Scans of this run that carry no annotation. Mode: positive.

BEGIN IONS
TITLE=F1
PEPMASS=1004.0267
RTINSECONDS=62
249.1500 113
431.2687 53
609.0697 102
634.7113 120
674.7535 97
737.6531 106
752.7940 62
810.5684 62
843.5750 77
848.5695 114
876.0308 70
905.8503 97
922.0153 70
924.5701 118
943.9909 999
944.9990 250
946.0012 116
949.0709 65
1001.9857 70
END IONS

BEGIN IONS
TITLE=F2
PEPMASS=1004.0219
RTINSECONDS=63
318.1364 124
334.9596 142
345.2468 128
537.8646 134
546.8672 64
674.6559 142
714.3491 80
716.5121 93
765.3676 62
802.9391 54
807.1249 95
816.0375 78
820.7377 68
829.0387 134
829.9778 103
834.9134 132
860.7602 103
943.9839 999
970.2507 60
END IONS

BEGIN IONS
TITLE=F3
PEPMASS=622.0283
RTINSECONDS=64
267.9385 42
269.9282 39
274.9329 30
331.9644 65
333.9412 73
355.9073 65
385.9637 57
401.8896 22
415.9875 54
432.8657 70
438.0400 80
475.9897 127
477.9885 42
495.0080 57
540.0113 162
541.0242 41
543.1302 80
558.0156 36
559.0089 48
575.2116 22
619.0746 43
622.0305 999
END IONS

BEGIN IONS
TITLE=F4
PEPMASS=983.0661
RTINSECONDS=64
341.1640 73
436.3861 89
526.7922 75
621.9638 48
670.7644 76
716.8526 66
777.7175 57
784.7852 90
784.8486 65
791.9435 52
810.7069 112
815.7348 68
864.8870 88
922.0066 999
923.0197 213
944.0097 48
END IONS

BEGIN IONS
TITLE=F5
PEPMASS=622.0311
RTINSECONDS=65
212.9853 77
223.1023 50
280.8550 51
286.9386 44
293.0369 55
311.9481 63
323.9164 47
360.0134 50
370.9342 29
393.0156 39
395.9857 69
399.3489 37
401.8638 61
411.1897 65
413.9711 26
415.9799 40
417.8651 51
428.9406 49
455.9916 83
457.9724 72
475.9886 30
477.0067 44
478.0165 59
480.8276 50
490.9359 42
495.1972 65
498.9012 34
516.1699 68
540.0013 154
556.7893 50
558.0244 52
560.9214 40
561.4406 41
602.0179 79
611.2214 50
622.0302 999
END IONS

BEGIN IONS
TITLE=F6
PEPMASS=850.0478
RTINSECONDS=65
456.8860 82
473.8708 66
476.8213 108
519.0522 76
551.8666 137
578.9105 51
580.8592 88
600.7961 65
605.6857 58
616.6263 82
628.1642 95
634.6647 130
638.8102 85
671.7031 84
673.8387 57
688.9039 108
689.8251 91
720.6479 80
721.8400 55
808.0104 999
809.0284 111
END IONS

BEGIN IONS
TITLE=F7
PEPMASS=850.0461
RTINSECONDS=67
313.0078 66
388.9807 66
394.8149 112
451.1404 60
464.9904 71
553.7128 67
564.2065 64
568.9798 44
572.8898 52
580.3171 146
614.8942 56
627.8185 104
632.6635 118
657.1240 77
663.9631 41
675.9946 108
688.7997 70
701.8499 93
712.7311 47
808.0001 999
808.9991 166
END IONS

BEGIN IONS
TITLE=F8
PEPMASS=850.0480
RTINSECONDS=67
303.2270 51
360.7353 100
363.0143 71
414.8763 54
442.8365 55
460.0411 67
551.9064 103
601.9419 52
623.8727 47
625.8088 40
631.8874 48
635.9710 67
650.0104 40
666.7517 64
674.8339 73
682.8428 49
689.7275 46
694.7320 53
735.9006 73
807.9954 999
808.9968 194
812.7629 40
END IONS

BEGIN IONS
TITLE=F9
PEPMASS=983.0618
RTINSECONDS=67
241.0937 126
337.0892 127
362.0214 112
384.1299 133
485.8106 70
546.9261 51
560.8157 52
616.6395 44
697.7661 121
709.5054 56
713.7192 61
760.7618 44
770.9062 49
789.7419 130
791.0001 102
813.8818 58
814.7892 72
818.1353 90
822.6183 57
922.0115 999
922.3411 82
923.0217 181
924.0229 110
944.1768 81
981.5374 69
END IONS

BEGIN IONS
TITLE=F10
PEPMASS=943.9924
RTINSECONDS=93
400.9162 94
422.6750 76
491.9818 108
497.8512 45
539.0366 118
578.9637 55
585.7911 54
610.7415 105
611.0134 80
619.1045 33
623.7624 80
631.8375 55
632.5813 107
634.8581 60
639.9247 156
674.1016 90
684.9044 63
687.6928 73
692.7643 96
706.8395 54
714.6733 53
717.7881 77
720.2581 183
726.6749 33
758.1324 51
807.9105 58
943.9955 999
END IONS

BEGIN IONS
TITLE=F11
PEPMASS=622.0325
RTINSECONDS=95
228.9154 77
239.0740 63
287.9428 73
288.7934 36
292.9105 58
316.9225 70
322.8605 51
328.9409 66
344.9404 69
344.9716 57
347.8574 38
352.9274 40
353.0339 28
376.0213 34
383.1854 40
386.4630 66
396.8856 51
414.8218 38
423.9103 37
456.9217 61
517.9846 35
540.0007 137
543.7702 54
603.8296 53
622.0291 999
END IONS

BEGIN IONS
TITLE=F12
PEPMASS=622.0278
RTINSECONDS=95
270.9807 105
327.8037 83
336.9512 78
337.0993 88
374.8839 74
381.9627 122
390.8572 76
394.9749 60
400.8299 67
452.8804 85
455.9079 116
455.9821 136
465.4109 84
466.0306 68
475.1354 95
475.9719 77
476.7752 109
477.9796 40
485.8790 62
530.4084 138
530.8687 105
540.0024 401
541.0002 64
541.0253 68
542.7446 108
558.0344 84
584.8140 88
622.0237 999
END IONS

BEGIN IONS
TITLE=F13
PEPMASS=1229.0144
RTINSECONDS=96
267.1135 157
453.7200 101
749.6194 101
780.5940 172
887.9382 110
941.0217 105
955.1250 118
969.0672 180
979.0091 77
997.9462 66
1030.9519 97
1229.0160 999
END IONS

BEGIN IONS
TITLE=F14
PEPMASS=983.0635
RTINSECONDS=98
320.2069 102
558.8080 52
579.7635 91
586.9272 79
628.4807 100
671.9368 91
682.8354 51
704.7538 45
748.7260 49
748.7971 70
762.8041 42
770.8194 65
803.0037 61
830.1185 129
834.4734 107
834.9774 100
842.5601 65
922.0106 999
922.2482 62
923.0123 262
924.0785 55
980.0197 67
END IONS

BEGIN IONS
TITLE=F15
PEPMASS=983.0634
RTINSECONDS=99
413.2640 77
432.7359 69
566.7034 100
616.8433 60
663.6220 54
688.6650 44
692.8328 68
709.3049 45
759.7992 69
780.9713 45
789.9802 60
840.0090 74
848.6553 87
849.9199 101
860.7466 47
865.0484 86
879.7814 60
912.6635 63
922.0161 999
923.0103 310
923.9917 134
943.9918 69
948.1176 46
END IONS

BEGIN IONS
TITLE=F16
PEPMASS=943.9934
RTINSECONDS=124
398.4356 105
413.2664 97
480.4886 142
508.9380 60
538.8143 76
576.8453 95
625.0087 38
632.7452 65
642.8400 109
656.7366 56
660.8092 64
677.4444 167
682.9608 82
686.2896 76
742.7849 90
779.1389 94
779.8926 53
805.8929 80
813.7190 42
825.7883 56
834.9213 81
835.0551 58
930.7964 54
943.9965 999
END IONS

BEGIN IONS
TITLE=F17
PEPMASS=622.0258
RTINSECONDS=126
302.9459 51
309.9527 93
322.8528 48
322.9633 90
356.8269 89
356.8834 74
360.8827 66
396.0109 75
415.9680 34
428.8783 62
435.0491 100
438.0293 82
441.9409 86
454.1608 66
455.9242 52
462.9157 85
475.9861 52
477.9851 88
484.8835 82
517.7426 37
517.8638 66
518.8297 58
540.0134 80
558.0203 67
622.0272 999
END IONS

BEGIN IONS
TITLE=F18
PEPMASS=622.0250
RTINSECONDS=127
270.1492 42
274.9279 53
281.0308 96
287.9512 91
334.8936 85
346.7539 94
356.0329 67
372.9025 109
380.9193 102
391.0286 46
393.9689 87
404.9208 160
406.9982 56
410.9232 120
414.9047 91
430.8322 97
452.8917 61
453.8212 49
454.8917 75
456.0014 102
458.8166 96
458.8676 94
462.7941 44
465.9305 104
466.9404 72
473.8194 81
475.9968 120
477.9807 142
500.6100 44
500.6537 60
539.9968 254
541.0006 64
622.0259 999
END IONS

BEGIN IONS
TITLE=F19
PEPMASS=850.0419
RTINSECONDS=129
305.1500 81
356.8972 51
418.8762 80
428.0539 46
456.8203 53
461.8282 59
491.9348 96
498.7222 49
517.5461 55
555.9179 62
575.0397 92
604.9214 87
641.6869 61
642.8397 59
693.0071 70
703.2427 62
718.4141 54
756.8560 83
798.8589 70
808.0105 999
809.0106 267
809.0615 129
810.0388 115
END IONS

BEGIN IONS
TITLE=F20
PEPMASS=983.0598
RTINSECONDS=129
325.2297 139
355.0648 74
446.7582 64
456.8277 113
457.3232 157
594.7252 74
624.9572 109
690.8950 105
707.6766 102
725.1240 52
747.7736 96
765.3236 239
802.8148 153
811.8162 62
826.6833 90
852.8841 82
896.0210 82
921.9207 60
922.0035 999
923.0038 281
924.0537 217
END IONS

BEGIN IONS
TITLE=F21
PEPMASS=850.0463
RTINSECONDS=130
233.0094 66
239.0905 47
323.2165 118
367.0809 77
474.8427 71
544.7206 83
579.7875 47
588.9537 70
601.9849 54
610.9118 51
630.8268 116
640.4299 64
647.7039 62
675.9658 80
689.0994 116
690.5565 86
807.9988 999
808.4537 94
809.0323 120
810.0007 144
812.9369 53
850.0350 71
END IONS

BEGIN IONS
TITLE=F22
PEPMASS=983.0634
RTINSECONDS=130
297.1500 107
351.9456 79
375.0620 93
429.0844 104
585.3952 118
594.9053 50
598.8049 47
605.1506 84
623.6801 77
670.2911 104
708.6774 159
716.8292 107
748.6343 72
755.8355 145
800.8195 76
812.8743 44
858.0245 120
870.3365 49
888.8546 77
891.9092 60
922.0082 999
922.1084 50
922.4048 101
923.0202 241
END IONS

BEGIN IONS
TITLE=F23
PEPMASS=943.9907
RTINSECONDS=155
293.1335 132
424.4669 108
506.9135 58
512.7386 95
574.7635 102
578.8226 47
581.9459 58
602.7817 50
669.8834 54
688.9885 74
740.3973 71
790.5825 113
796.8981 92
808.0134 37
842.7444 99
944.0002 999
END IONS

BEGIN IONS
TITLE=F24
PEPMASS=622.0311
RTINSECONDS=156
260.0415 183
284.9685 138
315.1776 127
331.9342 102
367.0849 87
371.9655 94
413.9753 157
420.0769 153
433.0186 132
446.0319 123
448.6949 102
466.8321 174
475.9895 123
477.9825 298
484.9415 98
498.0843 149
498.9582 98
535.8231 93
540.0011 211
556.8974 127
558.0198 77
615.3563 49
622.0250 999
END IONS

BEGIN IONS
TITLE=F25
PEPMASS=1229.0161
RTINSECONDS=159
698.8195 66
759.7191 90
879.5994 88
894.4207 65
919.7841 117
936.9518 54
937.0289 105
943.9979 139
944.0299 119
979.9788 63
987.5123 136
987.8461 104
1003.0996 59
1044.8823 92
1055.0409 66
1058.6986 88
1080.4900 58
1087.5696 85
1096.9973 70
1104.9965 58
1229.0302 999
END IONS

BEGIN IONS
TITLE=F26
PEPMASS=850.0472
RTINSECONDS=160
406.7162 74
430.7544 78
474.8295 65
498.8299 71
499.1512 81
503.7608 71
520.7834 87
554.9702 55
570.8807 70
572.9019 78
620.8405 46
628.0498 50
645.5452 69
662.9831 42
675.9839 130
685.0945 60
686.7662 58
713.8491 61
729.6724 53
733.7832 106
808.0026 999
809.0200 79
809.9970 80
811.0436 60
831.0444 55
END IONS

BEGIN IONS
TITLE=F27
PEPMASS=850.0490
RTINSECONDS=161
284.9041 154
363.2660 84
390.8767 115
432.6617 64
486.8061 61
498.7224 93
498.9246 57
505.9120 124
509.9554 163
513.8306 113
553.9664 134
588.7580 109
615.8979 84
633.0834 136
635.7945 163
645.0004 102
650.8607 104
652.7565 116
675.9699 64
676.8731 63
677.9953 115
787.2440 81
808.0005 999
809.0092 279
END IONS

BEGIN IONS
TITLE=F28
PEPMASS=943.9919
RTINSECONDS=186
213.0768 104
282.8120 51
526.9234 86
549.0023 59
552.9399 65
572.8084 121
579.7934 46
585.9031 89
618.8969 91
622.8318 95
649.0341 65
683.0217 61
707.8668 90
718.8343 104
745.2122 89
815.5077 69
820.9410 72
841.8053 135
870.3635 84
915.4685 92
920.8623 59
943.9953 999
END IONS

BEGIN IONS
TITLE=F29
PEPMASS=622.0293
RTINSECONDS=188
204.9816 84
292.9509 107
302.8288 74
316.7334 75
323.1556 110
324.7718 84
331.9542 77
363.2425 47
390.8544 115
399.1566 78
401.1526 53
413.9803 105
415.9729 99
430.8165 81
465.9172 124
467.0461 89
469.5692 60
475.9945 101
477.9895 110
478.0110 119
504.8118 59
514.9374 81
524.7685 92
540.0021 146
558.0319 113
622.0240 999
END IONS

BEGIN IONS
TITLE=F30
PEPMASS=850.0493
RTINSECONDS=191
223.1030 97
276.9578 80
332.8684 76
379.1675 103
459.2295 122
465.0014 92
476.6781 90
480.9912 136
491.8564 87
498.8929 119
505.0893 132
597.6865 92
610.8752 95
614.9989 53
648.9330 66
654.6588 64
659.1245 90
666.7997 70
674.2592 109
693.9857 68
708.8514 117
714.6768 103
730.8940 98
751.7396 76
807.9949 999
808.2050 83
809.0013 131
END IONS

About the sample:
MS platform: maXis
Run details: run type: blank; method: C18 reversed phase, ESI, maXis Q-TOF
Study: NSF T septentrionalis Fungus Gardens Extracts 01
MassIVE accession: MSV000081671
